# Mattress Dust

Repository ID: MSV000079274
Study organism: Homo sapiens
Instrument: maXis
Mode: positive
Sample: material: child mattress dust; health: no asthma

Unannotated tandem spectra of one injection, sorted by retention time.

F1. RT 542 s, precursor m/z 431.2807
- Vs (over 70%): 311.2946
- M (10 to 30%): 312.2978 431.2780

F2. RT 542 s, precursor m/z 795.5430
- Vs (over 70%): 795.5425

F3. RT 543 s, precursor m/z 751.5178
- Vs (over 70%): 751.5176
- W (up to 10%): 133.0839

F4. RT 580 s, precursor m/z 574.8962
- Vs (over 70%): 133.0853
- S (30 to 70%): 144.0760 177.1137 333.1940 377.2113 413.2882 525.2960

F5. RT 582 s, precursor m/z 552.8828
- Vs (over 70%): 166.0845 177.1110
- S (30 to 70%): 133.0863

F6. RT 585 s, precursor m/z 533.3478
- Vs (over 70%): 533.3472
- M (10 to 30%): 133.0825 144.0767
- W (up to 10%): 177.1108 333.1830

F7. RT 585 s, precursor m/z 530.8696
- Vs (over 70%): 133.0842 529.2839
- S (30 to 70%): 144.0760 155.0956 166.0901 177.1129 333.1853

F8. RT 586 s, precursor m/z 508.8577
- Vs (over 70%): 144.0762 427.3403
- S (30 to 70%): 133.0854 177.1115 377.2155 428.3443
- M (10 to 30%): 102.0686 131.0686 199.0930 221.1392 289.1644 333.1905 421.2415 481.2639

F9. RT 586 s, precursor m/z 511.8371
- Vs (over 70%): 511.8344
- M (10 to 30%): 133.0851 144.0748
- W (up to 10%): 166.0897 177.1097 221.1390 331.1650 333.1888 377.2146

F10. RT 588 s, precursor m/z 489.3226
- Vs (over 70%): 489.3222
- M (10 to 30%): 133.0850 481.2612
- W (up to 10%): 144.0776 166.0896 177.1112 289.1625 333.1855 377.2270 378.2234 413.2852 486.8185 487.3574

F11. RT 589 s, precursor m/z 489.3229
- Vs (over 70%): 489.3228
- W (up to 10%): 133.0895 144.0751 265.1580 333.1909 463.2491 481.2628 487.3581

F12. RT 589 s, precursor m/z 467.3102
- Vs (over 70%): 467.3075
- W (up to 10%): 133.0844 144.0786 177.1105 289.1583 377.2158

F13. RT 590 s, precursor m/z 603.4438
- Vs (over 70%): 603.4432

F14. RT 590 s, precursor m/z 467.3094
- Vs (over 70%): 467.3069
- M (10 to 30%): 177.1108
- W (up to 10%): 437.2370

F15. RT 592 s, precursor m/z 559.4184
- Vs (over 70%): 559.4183

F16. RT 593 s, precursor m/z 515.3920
- Vs (over 70%): 515.3928

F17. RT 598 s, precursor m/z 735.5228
- Vs (over 70%): 735.5233

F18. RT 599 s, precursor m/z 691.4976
- Vs (over 70%): 691.4969

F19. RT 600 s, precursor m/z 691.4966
- Vs (over 70%): 691.4967

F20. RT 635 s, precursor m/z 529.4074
- Vs (over 70%): 529.4071

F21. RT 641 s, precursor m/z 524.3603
- Vs (over 70%): 524.3608

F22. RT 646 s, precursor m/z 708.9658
- Vs (over 70%): 708.9633
- M (10 to 30%): 166.0901 377.2086
- W (up to 10%): 133.0866 144.0741 177.1122 210.1188 232.1243

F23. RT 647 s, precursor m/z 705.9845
- Vs (over 70%): 133.0853 177.1094 188.1013
- S (30 to 70%): 144.0786 166.0922 221.1374

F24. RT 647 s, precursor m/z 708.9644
- Vs (over 70%): 708.9654
- M (10 to 30%): 144.0773
- W (up to 10%): 133.0853 177.1073

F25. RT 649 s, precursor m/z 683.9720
- Vs (over 70%): 133.0868 144.0751 166.0892 177.1131
- S (30 to 70%): 336.2661 377.2080 657.3500

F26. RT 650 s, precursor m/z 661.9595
- Vs (over 70%): 133.0839 166.0907 177.1108
- S (30 to 70%): 144.0769 188.1046 265.1707 333.1854 377.2163 378.2072

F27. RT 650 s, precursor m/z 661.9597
- Vs (over 70%): 133.0854 144.0764
- S (30 to 70%): 166.0885 177.1108 188.1028 221.1395 377.2120 419.2269 659.4607
- M (10 to 30%): 155.0972 210.1152 232.1297 239.1497 331.1723 420.2328 427.3087 507.2736

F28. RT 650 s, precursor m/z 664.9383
- Vs (over 70%): 664.9380
- M (10 to 30%): 177.1137
- W (up to 10%): 144.0758 166.0899 188.1028 377.2125 657.3671

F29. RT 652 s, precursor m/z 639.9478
- Vs (over 70%): 133.0846
- S (30 to 70%): 144.0766 177.1115
- M (10 to 30%): 166.0863 210.1111 333.1910 377.2100 391.1902 419.2201

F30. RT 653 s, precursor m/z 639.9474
- Vs (over 70%): 177.1112 377.2141
- S (30 to 70%): 117.0894 133.0862 144.0765 155.0965 166.0888 221.1460 289.1509
